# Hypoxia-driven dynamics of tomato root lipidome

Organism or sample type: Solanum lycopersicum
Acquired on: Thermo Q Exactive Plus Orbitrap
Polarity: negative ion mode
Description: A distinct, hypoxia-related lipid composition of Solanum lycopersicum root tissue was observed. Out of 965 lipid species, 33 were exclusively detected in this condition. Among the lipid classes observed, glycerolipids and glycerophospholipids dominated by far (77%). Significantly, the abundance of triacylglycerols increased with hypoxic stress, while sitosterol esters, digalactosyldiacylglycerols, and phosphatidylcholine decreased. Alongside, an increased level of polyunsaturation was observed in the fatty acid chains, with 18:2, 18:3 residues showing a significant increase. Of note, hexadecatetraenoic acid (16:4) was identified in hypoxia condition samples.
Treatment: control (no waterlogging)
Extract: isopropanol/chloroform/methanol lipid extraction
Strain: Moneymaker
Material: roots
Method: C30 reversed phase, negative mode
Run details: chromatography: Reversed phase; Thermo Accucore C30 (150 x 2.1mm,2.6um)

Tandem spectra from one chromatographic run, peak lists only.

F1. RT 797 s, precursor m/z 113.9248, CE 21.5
68.994 1.000 / 69.998 0.974 / 113.925 0.362 / 97.930 0.044 / 77.001 0.032

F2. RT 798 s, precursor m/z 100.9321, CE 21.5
100.932 1.000 / 70.386 0.266 / 69.245 0.032 / 73.203 0.030

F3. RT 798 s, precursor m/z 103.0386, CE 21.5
57.033 1.000 / 103.038 0.571 / 59.049 0.193 / 61.015 0.138

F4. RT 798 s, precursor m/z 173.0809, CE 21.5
173.081 1.000 / 111.080 0.464 / 59.012 0.124 / 99.924 0.088 / 131.026 0.056

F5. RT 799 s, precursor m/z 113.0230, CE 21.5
68.994 1.000 / 69.033 0.045

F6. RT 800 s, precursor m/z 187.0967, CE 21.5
187.097 1.000 / 125.096 0.492 / 70.906 0.199 / 159.893 0.101 / 158.892 0.072 / 85.028 0.038 / 161.870 0.035 / 131.135 0.031

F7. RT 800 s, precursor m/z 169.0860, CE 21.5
125.096 1.000 / 169.086 0.314 / 71.068 0.284 / 73.692 0.084 / 51.847 0.082 / 82.428 0.075 / 148.541 0.072 / 77.254 0.067

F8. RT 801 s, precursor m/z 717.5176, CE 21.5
717.517 1.000 / 280.236 0.904 / 281.239 0.692 / 279.233 0.652 / 671.466 0.325 / 256.236 0.304 / 255.233 0.273 / 391.225 0.256 / 282.242 0.198 / 257.240 0.184 / 219.178 0.114 / 409.237 0.104 / 453.281 0.066 / 454.280 0.054 / 124.895 0.050 / 258.243 0.050 / 152.994 0.043 / 83.062 0.041 / 139.043 0.041 / 183.195 0.041 / 249.789 0.041

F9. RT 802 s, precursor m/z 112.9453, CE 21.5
68.994 1.000

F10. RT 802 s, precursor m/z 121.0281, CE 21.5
121.028 1.000 / 70.798 0.228 / 105.210 0.050 / 57.068 0.044 / 62.681 0.040 / 59.854 0.040 / 100.101 0.037

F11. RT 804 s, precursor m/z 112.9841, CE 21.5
68.994 1.000 / 112.984 0.109

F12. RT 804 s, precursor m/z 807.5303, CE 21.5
807.530 1.000 / 530.379 0.032 / 150.095 0.030 / 255.711 0.027 / 89.873 0.026

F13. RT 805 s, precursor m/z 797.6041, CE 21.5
737.583 1.000 / 288.293 0.683 / 241.217 0.256 / 466.293 0.058 / 81.956 0.055

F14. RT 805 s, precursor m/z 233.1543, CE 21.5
233.154 1.000 / 70.925 0.055 / 70.929 0.037 / 188.942 0.027 / 83.049 0.018 / 55.936 0.015 / 54.968 0.013 / 93.925 0.013 / 73.904 0.012

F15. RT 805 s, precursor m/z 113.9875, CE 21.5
69.998 1.000 / 68.994 0.804 / 113.988 0.128

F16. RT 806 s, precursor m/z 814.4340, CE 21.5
814.433 1.000 / 754.385 0.205 / 796.419 0.124 / 196.894 0.057 / 279.234 0.052 / 566.610 0.051 / 524.267 0.050 / 219.250 0.050 / 443.385 0.048 / 464.865 0.048 / 123.043 0.048 / 537.552 0.047 / 255.019 0.046 / 79.046 0.044

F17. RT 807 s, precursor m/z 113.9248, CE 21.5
68.994 1.000 / 69.998 0.854 / 113.925 0.548 / 67.904 0.070 / 97.930 0.069

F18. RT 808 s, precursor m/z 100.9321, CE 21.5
100.932 1.000 / 65.064 0.024

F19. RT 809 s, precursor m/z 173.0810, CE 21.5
173.081 1.000 / 111.080 0.490 / 59.012 0.129 / 116.926 0.064

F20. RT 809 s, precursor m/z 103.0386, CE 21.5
57.033 1.000 / 103.038 0.377 / 74.893 0.196

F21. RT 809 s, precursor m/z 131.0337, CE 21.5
87.044 1.000 / 113.925 0.788 / 131.034 0.539 / 85.064 0.447 / 66.966 0.280 / 85.949 0.272

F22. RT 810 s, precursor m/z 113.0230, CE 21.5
68.994 1.000

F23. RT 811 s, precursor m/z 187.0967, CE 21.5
187.097 1.000 / 125.096 0.448 / 159.892 0.163 / 158.892 0.114 / 143.898 0.099 / 142.897 0.055 / 168.817 0.031

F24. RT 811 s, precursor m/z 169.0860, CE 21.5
125.096 1.000 / 169.086 0.371 / 70.901 0.342 / 108.099 0.072

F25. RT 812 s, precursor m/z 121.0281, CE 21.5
121.028 1.000 / 70.793 0.147 / 70.798 0.098 / 108.413 0.050 / 61.829 0.045 / 56.053 0.044 / 51.974 0.041

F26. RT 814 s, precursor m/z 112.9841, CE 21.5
68.994 1.000 / 112.984 0.108

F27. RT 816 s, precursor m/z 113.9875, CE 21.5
68.994 1.000 / 69.998 0.837 / 113.987 0.147 / 78.941 0.069 / 79.996 0.068

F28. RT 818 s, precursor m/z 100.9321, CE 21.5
100.932 1.000 / 73.938 0.040

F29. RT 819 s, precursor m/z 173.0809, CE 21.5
173.081 1.000 / 111.080 0.520 / 71.214 0.337 / 80.204 0.064 / 75.348 0.059 / 60.219 0.058

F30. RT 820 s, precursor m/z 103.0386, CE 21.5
57.033 1.000 / 103.038 0.547 / 59.049 0.357 / 75.110 0.158

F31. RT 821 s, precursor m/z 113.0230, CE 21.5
68.994 1.000

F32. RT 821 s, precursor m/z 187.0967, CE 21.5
187.097 1.000 / 125.096 0.430 / 159.893 0.075 / 158.892 0.061 / 143.897 0.049 / 142.897 0.049

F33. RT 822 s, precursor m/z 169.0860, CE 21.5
125.096 1.000 / 70.900 0.387 / 169.086 0.295 / 125.060 0.068 / 113.961 0.067 / 130.005 0.062 / 98.909 0.060

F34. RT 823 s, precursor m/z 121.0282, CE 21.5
121.028 1.000 / 70.636 0.153 / 70.640 0.119 / 69.320 0.038 / 54.365 0.038 / 116.169 0.037 / 51.872 0.034

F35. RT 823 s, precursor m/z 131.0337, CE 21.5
87.044 1.000 / 113.925 0.607 / 131.034 0.445 / 107.968 0.355 / 53.027 0.324

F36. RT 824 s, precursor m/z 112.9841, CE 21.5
68.994 1.000 / 112.984 0.103

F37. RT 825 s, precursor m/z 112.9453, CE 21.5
68.994 1.000

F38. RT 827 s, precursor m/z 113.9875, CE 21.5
68.994 1.000 / 69.998 0.841 / 113.988 0.174 / 71.099 0.114 / 71.103 0.103

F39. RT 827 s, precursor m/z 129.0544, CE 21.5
83.868 1.000 / 89.017 0.974 / 105.106 0.963

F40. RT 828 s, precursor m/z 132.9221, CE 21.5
115.919 1.000 / 70.092 0.247 / 132.922 0.230 / 100.932 0.082 / 116.919 0.040
